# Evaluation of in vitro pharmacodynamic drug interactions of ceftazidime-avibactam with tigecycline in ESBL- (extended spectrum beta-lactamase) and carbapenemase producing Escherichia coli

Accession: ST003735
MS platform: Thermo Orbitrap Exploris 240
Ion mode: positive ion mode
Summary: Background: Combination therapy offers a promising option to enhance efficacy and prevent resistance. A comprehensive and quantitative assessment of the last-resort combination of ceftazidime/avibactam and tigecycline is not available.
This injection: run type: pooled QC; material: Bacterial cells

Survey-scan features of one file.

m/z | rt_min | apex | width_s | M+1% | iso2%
473.275 | 1.92 | 2.7e6 | 13 | 26 | -
463.289 | 1.92 | 2.1e6 | 14 | 22 | -
302.113 | 1.92 | 1.8e6 | 6 | 20 | -
590.329 | 1.92 | 1.3e6 | 11 | 27 | -
564.302 | 1.92 | 9.4e5 | 6 | - | -
691.449 | 1.92 | 8.8e5 | 10 | - | -
315.210 | 1.92 | 7.6e5 | 45 | - | -
568.333 | 1.92 | 6.8e5 | 6 | - | -
562.250 | 1.92 | 6.7e5 | 5 | - | -
360.213 | 1.94 | 1.9e6 | 77 | 20 | -
782.537 | 1.94 | 1.6e6 | 12 | 49 | -
784.553 | 1.94 | 1.5e6 | 19 | 46 | -
582.312 | 1.94 | 1.5e6 | 8 | - | -
245.149 | 1.95 | 6.4e6 | 13 | 13 | 8
584.365 | 1.95 | 5.5e6 | 8 | 30 | -
227.103 | 1.95 | 4.2e6 | 8 | - | -
471.245 | 1.95 | 2.8e6 | 29 | 27 | -
487.312 | 1.95 | 1.8e6 | 13 | 35 | -
473.297 | 1.95 | 1.2e6 | 12 | 33 | -
507.242 | 1.95 | 1.1e6 | 9 | - | -
378.238 | 1.95 | 1.1e6 | 7 | 24 | -
175.086 | 1.95 | 9.0e5 | 5 | - | -
558.349 | 1.95 | 9.0e5 | 10 | - | -
469.229 | 1.95 | 6.7e5 | 9 | - | -
201.160 | 1.95 | 6.1e5 | 8 | - | -
340.186 | 1.97 | 4.7e6 | 17 | 17 | -
492.290 | 1.97 | 8.3e5 | 31 | - | -
681.417 | 1.99 | 8.1e5 | 10 | - | -
120.081 | 2.00 | 1.9e6 | 8 | - | -
244.202 | 2.02 | 8.4e5 | 6 | - | -
231.162 | 2.02 | 8.0e5 | 14 | - | -
586.381 | 2.03 | 2.6e6 | 10 | 31 | -
440.181 | 2.03 | 1.6e6 | 10 | - | -
226.119 | 2.03 | 1.1e6 | 6 | - | -
321.111 | 2.03 | 7.3e5 | 5 | - | -
215.139 | 2.05 | 6.9e6 | 37 | 14 | -
588.432 | 2.05 | 5.3e6 | 11 | - | -
659.469 | 2.05 | 4.5e6 | 14 | 40 | 8
672.473 | 2.05 | 1.6e6 | 13 | - | -
298.176 | 2.05 | 1.4e6 | 7 | - | -
273.127 | 2.05 | 1.1e6 | 10 | - | -
339.166 | 2.05 | 8.0e5 | 25 | - | -
679.438 | 2.05 | 7.6e5 | 10 | 50 | -
443.250 | 2.05 | 7.2e5 | 33 | - | -
606.387 | 2.05 | 7.2e5 | 15 | - | -
346.143 | 2.05 | 6.2e5 | 16 | - | -
594.397 | 2.06 | 8.2e6 | 10 | - | -
199.180 | 2.06 | 6.0e6 | 12 | 13 | -
323.139 | 2.06 | 2.1e6 | 6 | - | -
228.419 | 2.06 | 8.4e5 | 7 | - | -
97.076 | 2.06 | 7.0e5 | 7 | - | -
596.404 | 2.06 | 6.8e5 | 9 | - | -
314.171 | 2.08 | 1.2e6 | 12 | - | -
725.456 | 2.08 | 1.1e6 | 6 | - | -
76.389 | 2.08 | 7.1e5 | 6 | - | -
585.433 | 2.08 | 6.0e5 | 12 | - | -
709.482 | 2.09 | 3.4e6 | 7 | 41 | 11
293.113 | 2.09 | 3.1e6 | 7 | 24 | -
165.102 | 2.09 | 1.8e6 | 9 | - | -
719.469 | 2.09 | 1.4e6 | 7 | 43 | -
371.208 | 2.09 | 8.4e5 | 15 | - | -
305.170 | 2.09 | 8.4e5 | 17 | - | -
717.453 | 2.09 | 6.6e5 | 9 | - | -
671.469 | 2.11 | 4.0e6 | 16 | - | -
366.236 | 2.11 | 3.6e6 | 11 | 18 | -
345.251 | 2.11 | 3.0e6 | 9 | - | -
382.210 | 2.11 | 2.5e6 | 10 | 27 | -
589.436 | 2.11 | 2.0e6 | 10 | 23 | -
326.243 | 2.11 | 7.6e5 | 11 | - | -
572.401 | 2.12 | 8.2e6 | 12 | 32 | -
213.160 | 2.12 | 7.3e6 | 9 | 10 | -
574.417 | 2.12 | 6.1e6 | 10 | 31 | -
185.165 | 2.12 | 3.0e6 | 11 | 11 | -
86.095 | 2.12 | 2.8e6 | 14 | - | -
595.400 | 2.12 | 2.6e6 | 11 | - | -
707.467 | 2.12 | 1.6e6 | 8 | 44 | -
337.195 | 2.12 | 9.0e5 | 17 | - | -
608.401 | 2.12 | 8.3e5 | 9 | 29 | -
675.464 | 2.12 | 6.7e5 | 10 | 67 | -
170.081 | 2.14 | 2.0e6 | 8 | - | -
212.103 | 2.14 | 1.6e6 | 5 | - | -
135.092 | 2.14 | 9.6e5 | 5 | - | -
269.186 | 2.14 | 7.7e5 | 6 | - | -
342.222 | 2.15 | 1.5e6 | 10 | - | -
247.111 | 2.15 | 9.4e5 | 8 | - | -
130.086 | 2.15 | 8.8e5 | 95 | - | -
277.122 | 2.17 | 1.4e6 | 12 | - | -
392.181 | 2.18 | 3.5e6 | 11 | 23 | -
343.236 | 2.18 | 2.4e6 | 10 | - | -
622.417 | 2.18 | 1.6e6 | 14 | - | -
419.181 | 2.18 | 1.4e6 | 8 | - | -
228.417 | 2.18 | 9.6e5 | 14 | - | -
369.213 | 2.18 | 9.4e5 | 14 | - | -
132.102 | 2.20 | 7.8e6 | 37 | - | -
166.086 | 2.20 | 5.7e6 | 26 | - | -
90.055 | 2.20 | 4.1e6 | 125 | - | -
592.381 | 2.20 | 2.2e6 | 9 | 27 | -
183.149 | 2.20 | 1.6e6 | 10 | - | -
456.234 | 2.20 | 1.5e6 | 8 | - | -
215.103 | 2.20 | 1.2e6 | 14 | - | -
102.102 | 2.20 | 1.1e6 | 8 | - | -
380.194 | 2.20 | 1.1e6 | 12 | - | -
705.451 | 2.20 | 7.8e5 | 8 | - | -
85.560 | 2.20 | 6.3e5 | 8 | - | -
657.454 | 2.21 | 3.8e6 | 10 | 31 | -
70.064 | 2.21 | 3.1e6 | 13 | - | -
211.144 | 2.21 | 2.7e6 | 42 | - | -
570.386 | 2.21 | 2.0e6 | 9 | 29 | -
364.221 | 2.21 | 1.6e6 | 9 | - | -
231.162 | 2.21 | 1.5e6 | 11 | - | -
374.228 | 2.21 | 1.1e6 | 55 | - | -
279.159 | 2.21 | 9.3e5 | 7 | - | -
712.411 | 2.21 | 7.2e5 | 9 | 51 | -
371.181 | 2.23 | 8.1e6 | 23 | 22 | -
669.454 | 2.23 | 3.6e6 | 12 | 36 | -
231.162 | 2.23 | 1.4e6 | 16 | - | -
289.154 | 2.25 | 4.9e6 | 7 | 15 | -
408.249 | 2.25 | 2.1e6 | 12 | 22 | -
306.144 | 2.25 | 1.9e6 | 10 | - | -
342.228 | 2.25 | 1.8e6 | 9 | - | -
271.165 | 2.25 | 1.3e6 | 10 | - | -
649.343 | 2.25 | 1.3e6 | 10 | 52 | -
123.092 | 2.25 | 9.5e5 | 10 | - | -
280.167 | 2.25 | 7.4e5 | 6 | - | -
303.170 | 2.25 | 7.2e5 | 6 | - | -
171.076 | 2.25 | 6.3e5 | 7 | - | -
120.081 | 2.26 | 3.1e6 | 16 | 8 | -
229.161 | 2.26 | 8.1e5 | 15 | - | -
557.333 | 2.26 | 7.1e5 | 6 | - | -
130.050 | 2.28 | 2.0e6 | 103 | - | -
780.521 | 2.28 | 7.4e5 | 11 | - | -
362.211 | 2.28 | 6.2e5 | 8 | - | -
482.297 | 2.29 | 1.8e6 | 10 | 27 | -
219.080 | 2.29 | 1.4e6 | 10 | - | -
289.139 | 2.29 | 1.2e6 | 6 | - | -
768.522 | 2.29 | 9.2e5 | 8 | - | -
594.384 | 2.29 | 8.0e5 | 7 | - | -
410.171 | 2.31 | 1.2e6 | 9 | - | -
224.092 | 2.31 | 7.1e5 | 6 | - | -
601.344 | 2.32 | 1.3e6 | 20 | - | -
677.434 | 2.32 | 9.8e5 | 10 | - | -
514.323 | 2.34 | 2.0e6 | 44 | 26 | -
300.155 | 2.34 | 2.0e6 | 18 | 17 | -
377.145 | 2.34 | 1.2e6 | 6 | - | -
449.273 | 2.34 | 9.9e5 | 11 | - | -
337.223 | 2.34 | 9.3e5 | 26 | - | -
428.295 | 2.35 | 3.8e6 | 12 | - | -
356.265 | 2.35 | 6.0e5 | 7 | - | -
139.050 | 2.37 | 3.6e6 | 7 | - | -
277.118 | 2.38 | 2.9e6 | 12 | - | -
333.221 | 2.38 | 1.1e6 | 31 | - | -
378.238 | 2.38 | 1.1e6 | 13 | - | -
621.323 | 2.38 | 8.9e5 | 19 | 43 | -
74.096 | 2.38 | 6.2e5 | 12 | - | -
99.092 | 2.40 | 3.5e6 | 7 | - | -
245.176 | 2.40 | 2.6e6 | 15 | - | -
544.334 | 2.40 | 1.5e6 | 13 | 33 | -
616.363 | 2.40 | 1.4e6 | 12 | 31 | -
303.191 | 2.40 | 1.1e6 | 8 | - | -
698.396 | 2.40 | 6.8e5 | 12 | 54 | -
374.171 | 2.40 | 6.6e5 | 13 | - | -
618.349 | 2.40 | 6.4e5 | 10 | - | -
465.247 | 2.40 | 6.2e5 | 9 | - | -
403.153 | 2.40 | 6.0e5 | 13 | - | -
505.302 | 2.42 | 5.9e6 | 13 | 31 | 6
754.506 | 2.42 | 1.7e6 | 10 | 50 | -
521.296 | 2.42 | 1.3e6 | 7 | - | -
599.328 | 2.42 | 6.5e5 | 22 | - | -
572.401 | 2.43 | 4.4e6 | 10 | - | -
306.108 | 2.43 | 2.6e6 | 6 | 20 | -
288.098 | 2.43 | 1.8e6 | 6 | 15 | -
245.239 | 2.43 | 1.4e6 | 10 | - | -
268.104 | 2.43 | 9.5e5 | 7 | - | -
604.333 | 2.43 | 9.3e5 | 8 | 59 | -
658.399 | 2.43 | 8.5e5 | 14 | - | -
525.375 | 2.43 | 8.0e5 | 8 | - | -
553.228 | 2.43 | 7.3e5 | 8 | - | -
355.176 | 2.43 | 6.0e5 | 10 | - | -
615.359 | 2.45 | 5.3e6 | 10 | - | -
246.183 | 2.45 | 4.5e6 | 19 | - | -
199.180 | 2.45 | 2.3e6 | 17 | - | -
550.286 | 2.45 | 2.2e6 | 7 | 34 | -
360.193 | 2.45 | 1.2e6 | 18 | - | -
209.128 | 2.45 | 1.2e6 | 11 | - | -
562.380 | 2.45 | 9.6e5 | 18 | - | -
61.297 | 2.46 | 1.4e6 | 19 | - | -
576.396 | 2.46 | 9.9e5 | 13 | 39 | -
228.417 | 2.46 | 9.1e5 | 22 | - | -
376.223 | 2.48 | 3.2e6 | 12 | 22 | -
70.065 | 2.48 | 2.7e6 | 6 | - | -
489.364 | 2.48 | 2.0e6 | 8 | 31 | -
305.149 | 2.48 | 1.8e6 | 7 | - | -
657.396 | 2.48 | 1.7e6 | 15 | - | -
358.208 | 2.48 | 1.6e6 | 7 | - | -
573.405 | 2.48 | 1.3e6 | 11 | - | -
323.139 | 2.48 | 1.0e6 | 7 | - | -
537.375 | 2.48 | 9.9e5 | 7 | - | -
426.307 | 2.48 | 7.3e5 | 7 | - | -
414.307 | 2.48 | 6.1e5 | 6 | - | -
560.401 | 2.49 | 2.3e6 | 25 | 38 | -
